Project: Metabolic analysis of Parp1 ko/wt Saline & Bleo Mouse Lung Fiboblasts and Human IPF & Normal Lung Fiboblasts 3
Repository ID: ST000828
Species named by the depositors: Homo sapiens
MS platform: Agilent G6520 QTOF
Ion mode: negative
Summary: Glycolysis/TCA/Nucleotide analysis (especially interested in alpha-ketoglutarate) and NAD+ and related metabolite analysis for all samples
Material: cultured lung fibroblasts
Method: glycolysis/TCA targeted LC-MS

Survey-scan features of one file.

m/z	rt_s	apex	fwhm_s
1007.993	772	5.9e2	8
225.082	773	5.8e2	8
241.219	774	1.1e3	13
978.966	774	5.9e2	5
255.820	775	5.7e2	24
193.053	776	1.2e3	78
452.090	777	9.0e2	21
253.214	777	5.5e2	12
179.055	778	1.1e3	25
253.218	778	8.2e2	17
171.136	780	1.0e3	40
263.052	780	8.6e2	20
281.246	781	7.0e2	43
268.799	781	5.5e2	40
452.097	782	7.9e2	14
286.059	782	5.3e2	15
270.796	783	5.3e2	21
325.022	783	5.2e2	5
1005.972	784	9.9e2	51
235.181	785	7.2e2	22
142.023	786	1.2e3	8
130.087	786	6.8e2	19
173.100	786	5.2e2	9
882.021	787	5.8e2	25
307.065	787	5.3e2	9
150.888	787	5.2e2	9
487.293	788	5.9e2	8
194.906	789	1.0e3	22
150.884	789	5.5e2	12
909.053	790	6.3e2	30
174.956	790	5.6e2	12
234.922	791	5.7e2	13
187.095	791	5.6e2	24
227.200	792	1.0e3	69
160.841	792	6.1e2	21
581.959	794	5.9e2	16
199.805	795	5.6e2	26
235.176	795	5.1e2	11
121.030	798	9.7e2	42
978.973	798	7.4e2	89
181.007	800	6.5e2	9
157.084	800	5.2e2	7
288.907	802	8.0e2	32
581.953	802	7.4e2	17
728.990	802	5.7e2	11
274.054	803	7.5e2	7
290.087	804	6.7e2	10
235.181	804	6.4e2	7
982.502	804	6.1e2	5
470.254	804	6.0e2	12
882.025	804	5.4e2	21
171.102	805	1.2e3	176
248.045	806	8.7e2	8
208.070	806	5.9e2	25
171.138	807	1.1e3	39
195.812	807	6.2e2	12
1063.019	809	7.1e2	115
1005.962	810	9.2e2	30
162.837	810	5.5e2	22
192.958	811	5.3e2	7
305.021	812	8.4e2	22
299.005	812	8.2e2	41
1080.007	812	7.2e2	40
728.994	812	7.1e2	24
325.017	812	6.8e2	34
709.940	812	5.8e2	56
253.217	812	5.3e2	35
269.246	813	6.3e2	5
173.005	815	6.6e2	11
173.955	816	6.5e2	6
581.958	819	6.5e2	18
298.999	819	5.8e2	4
194.905	820	9.4e2	31
223.019	820	8.4e2	18
130.086	822	8.0e2	24
487.279	822	5.5e2	15
136.933	823	8.0e2	69
271.085	824	5.6e2	18
135.893	825	9.0e2	58
281.246	825	8.2e2	11
227.202	826	1.1e3	39
455.083	827	9.2e2	44
129.091	827	8.7e2	13
305.023	827	7.5e2	11
470.256	827	6.7e2	27
195.042	827	6.0e2	7
145.014	827	5.3e2	9
1007.978	828	7.1e2	10
145.096	829	6.0e2	49
267.072	829	5.6e2	13
248.043	831	1.1e3	12
299.008	831	6.6e2	7
250.981	831	5.2e2	12
199.170	832	5.4e2	10
193.050	833	9.8e2	13
234.923	835	5.7e2	21
142.018	839	7.0e2	11
116.070	839	5.4e2	10
194.908	840	9.0e2	12
311.167	840	5.5e2	38
276.051	840	5.2e2	8
263.052	841	1.0e3	25
250.038	841	5.2e2	13
235.179	842	6.0e2	30
1176.235	843	1.3e3	8
143.105	843	1.1e3	11
1005.969	843	9.3e2	41
305.020	843	8.1e2	24
152.937	843	7.9e2	21
939.993	843	6.4e2	9
171.136	844	1.0e3	30
299.004	844	9.0e2	23
142.022	844	7.0e2	16
1034.979	844	5.6e2	17
333.058	845	6.0e2	17
197.807	846	1.1e3	64
174.954	847	7.3e2	38
253.215	847	7.1e2	18
234.919	849	5.8e2	7
146.046	851	1.2e3	15
345.090	851	7.2e2	7
195.036	851	6.8e2	18
250.980	851	6.7e2	13
159.054	851	6.3e2	6
195.809	852	1.1e3	11
1008.006	852	6.9e2	14
115.038	852	6.1e2	8
284.267	853	1.3e3	44
111.020	853	5.4e2	14
193.053	854	9.6e2	29
487.286	854	9.0e2	67
288.906	854	8.3e2	21
1080.002	854	5.9e2	8
982.282	856	9.5e2	15
345.088	856	9.1e2	20
162.838	856	7.3e2	28
209.933	856	6.2e2	44
174.955	858	8.1e2	17
250.982	858	6.0e2	9
160.041	859	8.9e2	17
269.249	859	5.4e2	10
709.937	860	6.6e2	7
339.027	860	6.4e2	34
271.157	860	6.1e2	10
151.027	860	6.0e2	5
978.984	862	5.3e2	13
115.075	863	7.6e2	28
299.002	863	6.0e2	16
1007.986	863	5.1e2	6
199.803	864	8.0e2	18
142.019	864	7.3e2	18
250.037	864	5.4e2	18
274.052	865	1.2e3	64
143.107	865	9.8e2	34
581.956	865	6.5e2	35
470.253	865	5.7e2	29
274.049	866	1.0e3	15
193.052	866	7.2e2	23
234.924	867	6.6e2	20
248.045	868	9.7e2	15
168.021	868	7.6e2	7
339.035	869	5.5e2	6
211.969	870	9.3e2	14
160.841	870	7.2e2	68
135.029	870	5.5e2	9
130.086	871	5.8e2	17
195.031	871	5.1e2	21
191.986	872	1.0e3	9
173.003	872	7.4e2	9
253.217	872	6.4e2	14
71.012	873	6.8e2	12
728.992	873	5.8e2	5
387.023	873	5.6e2	9
114.019	874	9.1e2	16
263.053	874	8.3e2	20
218.006	874	5.6e2	13
523.077	874	5.5e2	13
417.072	876	6.0e2	55
151.028	876	5.7e2	9
1034.991	876	5.1e2	26
284.264	877	1.0e3	12
581.957	877	8.4e2	50
305.021	877	7.7e2	37
223.021	877	7.6e2	30
1080.009	877	7.4e2	27
896.009	878	1.0e3	10
234.921	878	9.2e2	19
174.954	878	9.2e2	16
71.015	878	7.4e2	14
171.131	881	7.7e2	7
691.975	882	1.2e3	34
241.217	882	9.6e2	29
171.099	882	8.5e2	11
115.075	883	9.5e2	56
299.005	885	8.0e2	34
1063.015	885	6.9e2	34
176.983	886	6.5e2	8
337.063	888	1.1e3	7
225.985	888	9.7e2	18
192.959	888	5.8e2	16
121.030	890	7.2e2	66
397.987	890	7.1e2	12
199.802	890	5.3e2	8
173.004	891	8.9e2	10
253.218	891	5.1e2	18
1063.028	892	5.2e2	10
174.955	895	9.2e2	5
129.091	895	6.5e2	71
248.041	896	6.8e2	17
206.004	896	5.7e2	6
281.247	897	8.2e2	71
176.046	900	7.0e2	22
284.267	901	8.9e2	27
470.257	901	8.3e2	7
327.017	901	5.9e2	10
174.955	902	8.5e2	7
489.286	904	5.6e2	20
250.041	904	5.2e2	9
248.045	905	1.1e3	11
1007.995	905	6.0e2	35
78.960	907	6.4e2	9
227.203	907	6.1e2	10
299.003	908	7.6e2	24
978.975	908	5.1e2	29
195.809	909	8.0e2	62
195.032	909	8.0e2	29
193.052	909	7.5e2	44
437.078	909	6.8e2	14
417.069	909	6.6e2	20
235.179	909	5.8e2	39
142.020	909	5.5e2	41
199.168	910	6.0e2	21
263.053	911	9.9e2	13
489.273	913	5.5e2	6
192.957	913	5.4e2	28
276.046	914	5.7e2	4
472.249	915	5.4e2	27
274.052	917	1.2e3	32
470.258	917	9.8e2	5
423.093	917	6.4e2	8
174.955	918	1.1e3	23
208.070	918	9.7e2	29
162.838	918	6.2e2	34
220.030	918	5.2e2	7
503.270	919	5.2e2	22
263.049	920	7.6e2	9
241.217	921	1.2e3	20
176.044	921	8.6e2	7
233.923	921	6.8e2	18
135.893	921	6.1e2	33
339.030	922	8.1e2	37
316.062	922	7.0e2	41
145.016	922	6.4e2	6
174.987	922	6.0e2	8
145.013	923	7.1e2	31
489.278	924	7.2e2	26
263.055	924	6.1e2	10
250.044	924	5.3e2	7
470.255	925	8.5e2	12
121.032	925	8.0e2	108
271.155	926	6.1e2	37
635.355	926	5.9e2	60
983.993	927	1.1e3	5
223.020	927	7.5e2	39
235.183	927	5.8e2	18
284.268	928	9.9e2	32
173.958	928	6.5e2	25
423.089	928	6.4e2	12
364.883	928	5.3e2	8
513.297	930	6.9e2	53
258.922	930	5.2e2	6
241.213	931	1.1e3	5
197.808	931	9.9e2	42
327.016	931	7.1e2	20
257.818	931	5.5e2	5
515.279	931	5.5e2	19
270.939	931	5.5e2	9
253.215	931	5.1e2	35
176.044	932	9.2e2	56
160.842	932	5.9e2	10
253.016	932	5.8e2	10
208.071	933	6.9e2	23
1034.989	933	5.6e2	103
884.009	933	5.6e2	13
909.052	933	5.5e2	48
299.007	935	7.4e2	18
882.022	935	6.8e2	42
305.025	935	6.8e2	12
444.236	936	5.2e2	12
1176.233	937	9.0e2	59
276.048	937	6.0e2	29
250.979	938	1.0e3	6
339.034	938	7.2e2	14
130.087	938	5.5e2	39
635.350	939	5.2e2	15
227.201	940	9.2e2	105
209.933	940	8.2e2	50
257.816	940	6.4e2	5
388.132	940	5.6e2	14
1042.046	941	8.7e2	18
958.237	941	7.7e2	13
136.934	941	7.2e2	15
203.065	942	8.6e2	9
235.179	943	6.8e2	27
978.982	943	6.3e2	13
501.261	943	5.6e2	17
197.970	944	1.0e3	20
171.139	944	9.3e2	10
171.105	944	7.8e2	8
274.050	945	1.2e3	83
281.030	945	5.9e2	10
320.090	946	1.2e3	6
209.931	946	6.9e2	13
387.116	946	6.7e2	12
233.926	946	5.3e2	15
968.000	948	1.1e3	121
606.995	948	6.2e2	8
311.166	950	5.4e2	16
129.090	951	5.7e2	17
327.017	951	5.6e2	8
192.958	951	5.4e2	26
145.014	952	9.8e2	41
173.002	952	9.5e2	14
199.805	952	6.7e2	14
233.922	953	6.1e2	24
255.822	953	5.6e2	11
116.970	954	9.3e2	42
227.198	954	8.7e2	17
195.808	954	8.4e2	22
250.981	954	7.9e2	11
160.840	955	7.2e2	38
472.248	955	6.9e2	16
250.038	956	6.7e2	17
438.080	956	6.7e2	9
339.034	956	5.9e2	9
305.022	957	8.0e2	18
173.953	957	6.4e2	6
171.136	958	1.1e3	16
241.213	958	9.7e2	8
635.352	958	5.8e2	13
195.031	960	9.4e2	34
909.051	960	5.5e2	33
248.042	961	1.3e3	18
489.276	961	7.2e2	30
311.168	961	6.1e2	7
197.806	962	8.8e2	42
436.078	962	8.6e2	25
162.838	962	6.8e2	23
209.933	963	1.1e3	31
418.071	963	6.0e2	20
257.817	964	5.2e2	13
263.056	965	9.3e2	12
856.978	965	8.4e2	83
235.177	965	6.5e2	18
472.249	965	5.3e2	13
339.030	966	8.0e2	57
171.101	967	8.7e2	59
233.924	967	8.0e2	9
693.972	967	7.1e2	76
488.282	967	6.5e2	15
433.291	967	6.1e2	26
130.085	969	7.7e2	8
287.910	969	5.1e2	20
173.956	970	8.4e2	44
270.941	970	8.0e2	20
502.251	970	5.7e2	4
241.217	971	1.1e3	48
978.976	971	6.8e2	63
132.997	971	5.5e2	12
645.446	972	1.2e3	17
299.004	972	7.5e2	9
209.937	972	6.8e2	10
728.993	972	5.2e2	35
984.001	973	1.2e3	21
248.045	973	1.2e3	11
193.052	973	9.2e2	29
709.941	973	6.7e2	36
447.260	973	6.5e2	18
211.928	973	6.4e2	9
497.290	974	6.5e2	17
174.953	975	1.1e3	37
258.921	975	7.6e2	41
1007.993	975	6.3e2	69
940.002	975	5.7e2	40
234.923	976	7.8e2	40
364.886	976	5.4e2	11
503.271	977	6.3e2	58
311.167	977	5.4e2	12
208.070	978	6.8e2	20
130.088	978	5.5e2	25
388.130	979	7.0e2	17
116.927	979	6.0e2	33
177.032	979	5.5e2	7
241.215	980	9.3e2	31
488.279	980	8.2e2	10
455.081	980	7.5e2	10
379.214	980	5.2e2	11
285.100	981	9.7e2	4
254.078	981	7.3e2	6
281.248	981	6.9e2	20
